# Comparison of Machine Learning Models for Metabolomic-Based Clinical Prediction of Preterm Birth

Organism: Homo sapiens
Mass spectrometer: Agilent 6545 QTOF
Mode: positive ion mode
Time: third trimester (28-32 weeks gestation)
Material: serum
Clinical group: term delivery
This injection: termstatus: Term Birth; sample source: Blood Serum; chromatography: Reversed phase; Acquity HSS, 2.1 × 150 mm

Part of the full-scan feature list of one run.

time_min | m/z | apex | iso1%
1.27 | 277.089 | 6.2e2 | -
1.28 | 273.093 | 1.6e3 | -
1.28 | 247.078 | 1.5e3 | -
1.28 | 209.089 | 1.3e3 | -
1.28 | 226.068 | 1.1e3 | -
1.28 | 323.027 | 1.1e3 | -
1.28 | 244.081 | 1.0e3 | -
1.28 | 124.508 | 8.1e2 | -
1.28 | 221.032 | 4.2e3 | 8
1.28 | 214.068 | 3.7e3 | -
1.28 | 245.099 | 3.7e3 | -
1.28 | 200.090 | 3.5e3 | -
1.28 | 150.018 | 3.0e3 | -
1.28 | 159.063 | 2.2e3 | -
1.28 | 213.036 | 2.0e3 | -
1.28 | 184.058 | 1.9e3 | -
1.28 | 212.089 | 1.4e3 | -
1.28 | 162.017 | 1.4e3 | -
1.28 | 170.012 | 8.1e2 | -
1.28 | 176.065 | 6.7e2 | -
1.28 | 250.104 | 6.4e2 | -
1.28 | 195.073 | 6.3e2 | -
1.28 | 226.044 | 6.1e2 | -
1.29 | 295.065 | 8.3e2 | -
1.29 | 216.049 | 8.2e2 | -
1.30 | 175.047 | 8.8e2 | -
1.31 | 143.032 | 1.5e3 | -
1.31 | 167.079 | 1.2e3 | -
1.31 | 110.974 | 6.5e2 | -
1.31 | 160.031 | 6.4e2 | -
1.32 | 244.993 | 4.5e3 | -
1.32 | 193.974 | 1.2e3 | -
1.32 | 176.030 | 1.1e3 | -
1.32 | 155.049 | 6.2e2 | -
1.33 | 357.007 | 9.5e2 | -
1.33 | 234.999 | 8.9e2 | -
1.33 | 111.020 | 6.4e2 | -
1.33 | 337.040 | 3.1e3 | -
1.33 | 201.073 | 2.1e3 | -
1.33 | 94.064 | 7.1e2 | -
1.34 | 172.058 | 4.8e3 | -
1.34 | 320.157 | 3.9e3 | 18
1.34 | 228.083 | 2.7e3 | -
1.34 | 203.088 | 8.2e2 | -
1.35 | 168.063 | 1.5e3 | -
1.35 | 261.093 | 3.3e3 | -
1.35 | 186.074 | 1.4e3 | -
1.36 | 114.025 | 1.0e3 | -
1.36 | 241.068 | 9.5e2 | -
1.36 | 186.037 | 8.2e2 | -
1.36 | 64.977 | 6.7e2 | -
1.37 | 139.979 | 7.3e2 | -
1.37 | 260.966 | 6.9e2 | -
1.37 | 86.517 | 2.3e3 | -
1.38 | 225.059 | 1.7e3 | -
1.38 | 219.017 | 7.4e2 | -
1.38 | 158.051 | 7.1e2 | -
1.38 | 259.024 | 1.4e3 | -
1.38 | 81.009 | 1.1e3 | -
1.38 | 131.929 | 7.4e2 | -
1.38 | 85.498 | 7.2e2 | -
1.38 | 156.036 | 7.0e2 | -
1.39 | 112.990 | 1.6e3 | -
1.39 | 238.013 | 1.1e3 | -
1.40 | 112.530 | 2.4e3 | -
1.40 | 188.000 | 1.7e3 | -
1.40 | 94.504 | 1.2e3 | -
1.40 | 117.054 | 1.1e3 | -
1.40 | 104.039 | 8.2e2 | -
1.40 | 163.018 | 6.4e2 | -
1.41 | 66.004 | 2.6e3 | -
1.41 | 175.059 | 6.9e2 | -
1.42 | 192.979 | 3.0e3 | -
1.43 | 103.022 | 2.4e3 | -
1.43 | 137.019 | 1.3e3 | -
1.44 | 269.053 | 3.3e3 | 10
1.44 | 286.043 | 1.1e3 | -
1.45 | 191.971 | 8.5e2 | -
1.47 | 215.052 | 4.7e3 | -
1.48 | 201.030 | 8.7e2 | -
1.49 | 250.104 | 2.1e3 | 17
1.49 | 251.074 | 8.1e2 | -
1.50 | 249.027 | 1.9e3 | -
1.50 | 162.997 | 1.2e3 | -
1.50 | 176.029 | 1.2e3 | -
1.51 | 262.095 | 1.2e3 | -
1.52 | 154.084 | 1.9e3 | -
1.52 | 244.086 | 8.2e2 | -
1.53 | 191.022 | 1.4e3 | -
1.53 | 189.007 | 1.3e3 | -
1.53 | 206.994 | 6.5e2 | -
1.53 | 327.094 | 1.6e3 | -
1.53 | 366.142 | 6.8e2 | -
1.54 | 235.048 | 2.6e3 | -
1.54 | 251.020 | 7.1e2 | -
1.55 | 252.089 | 6.7e2 | -
1.55 | 152.031 | 6.4e2 | -
1.56 | 163.047 | 3.7e3 | 11
1.56 | 86.060 | 2.7e3 | -
1.56 | 190.107 | 1.3e3 | -
1.56 | 260.112 | 7.9e2 | -
1.57 | 108.530 | 8.2e2 | -
1.57 | 87.064 | 7.3e2 | -
1.57 | 240.083 | 8.9e2 | -
1.57 | 170.012 | 7.3e2 | -
1.58 | 109.076 | 1.9e3 | -
1.58 | 170.078 | 1.1e3 | -
1.58 | 136.047 | 7.2e2 | -
1.58 | 262.059 | 6.4e2 | -
1.58 | 128.070 | 3.5e3 | -
1.59 | 251.135 | 1.4e3 | -
1.59 | 183.085 | 1.2e3 | -
1.59 | 138.053 | 2.5e3 | -
1.59 | 245.099 | 2.4e3 | -
1.59 | 182.079 | 2.2e3 | -
1.60 | 98.059 | 9.0e2 | -
1.60 | 167.079 | 7.4e2 | -
1.61 | 199.057 | 3.6e3 | 10
1.64 | 178.010 | 6.6e2 | -
1.65 | 198.989 | 7.8e2 | -
1.65 | 244.080 | 7.1e2 | -
1.66 | 153.065 | 3.6e3 | -
1.67 | 251.020 | 6.2e2 | -
1.68 | 150.052 | 2.4e3 | -
1.68 | 204.123 | 1.8e3 | -
1.68 | 200.128 | 7.0e2 | -
1.69 | 203.052 | 4.4e3 | -
1.69 | 88.932 | 1.1e3 | -
1.70 | 185.078 | 2.6e3 | -
1.70 | 237.034 | 2.1e3 | -
1.70 | 224.127 | 2.0e3 | -
1.70 | 88.075 | 1.3e3 | -
1.70 | 146.117 | 1.3e3 | -
1.70 | 129.065 | 7.3e2 | -
1.71 | 171.062 | 4.4e3 | 6
1.71 | 98.025 | 7.2e2 | -
1.72 | 175.059 | 4.1e3 | -
1.72 | 96.044 | 6.3e2 | -
1.72 | 162.036 | 2.5e3 | 16
1.72 | 323.063 | 1.1e3 | -
1.72 | 141.070 | 6.3e2 | -
1.73 | 165.063 | 1.4e3 | -
1.73 | 116.012 | 1.3e3 | -
1.73 | 226.143 | 7.6e2 | -
1.74 | 166.047 | 7.8e2 | -
1.74 | 212.089 | 2.8e3 | -
1.74 | 184.058 | 1.9e3 | -
1.75 | 261.093 | 1.3e3 | -
1.75 | 179.079 | 1.0e3 | -
1.75 | 216.131 | 7.7e2 | -
1.75 | 155.068 | 1.9e3 | -
1.75 | 258.117 | 1.1e3 | -
1.75 | 314.119 | 8.8e2 | -
1.77 | 72.937 | 2.4e3 | -
1.77 | 87.028 | 9.4e2 | -
1.77 | 203.138 | 4.5e3 | -
1.77 | 133.051 | 4.3e3 | -
1.77 | 97.991 | 1.9e3 | -
1.77 | 284.112 | 1.8e3 | -
1.77 | 277.095 | 9.4e2 | -
1.78 | 275.047 | 2.5e3 | -
1.78 | 193.997 | 2.3e3 | -
1.78 | 219.053 | 1.9e3 | -
1.78 | 107.541 | 1.1e3 | -
1.78 | 395.058 | 2.5e3 | 12
1.78 | 184.027 | 2.1e3 | -
1.78 | 56.964 | 1.4e3 | -
1.78 | 281.053 | 1.0e3 | -
1.78 | 143.001 | 8.5e2 | -
1.78 | 521.087 | 7.0e2 | -
1.79 | 269.030 | 2.9e3 | -
1.79 | 361.077 | 2.9e3 | 14
1.79 | 247.048 | 2.5e3 | -
1.79 | 166.017 | 2.3e3 | -
1.79 | 190.107 | 2.0e3 | -
1.79 | 190.045 | 1.7e3 | -
1.79 | 327.094 | 1.3e3 | -
1.79 | 339.095 | 7.8e2 | -
1.79 | 130.047 | 7.7e2 | -
1.79 | 250.012 | 7.1e2 | -
1.79 | 144.102 | 6.3e2 | -
1.79 | 69.033 | 1.4e3 | -
1.79 | 293.053 | 1.4e3 | -
1.79 | 181.989 | 1.2e3 | -
1.79 | 236.050 | 1.1e3 | -
1.79 | 210.988 | 9.4e2 | -
1.79 | 221.060 | 7.5e2 | -
1.79 | 337.016 | 7.4e2 | -
1.79 | 217.038 | 7.3e2 | -
1.79 | 69.515 | 6.9e2 | -
1.80 | 320.025 | 6.4e2 | -
1.80 | 299.107 | 1.6e3 | -
1.80 | 109.023 | 1.3e3 | -
1.80 | 419.117 | 9.0e2 | -
1.81 | 293.089 | 4.1e3 | 14
1.81 | 141.049 | 1.9e3 | -
1.81 | 189.051 | 1.6e3 | -
1.81 | 169.057 | 6.7e2 | -
1.81 | 252.038 | 1.4e3 | -
1.81 | 303.035 | 1.3e3 | -
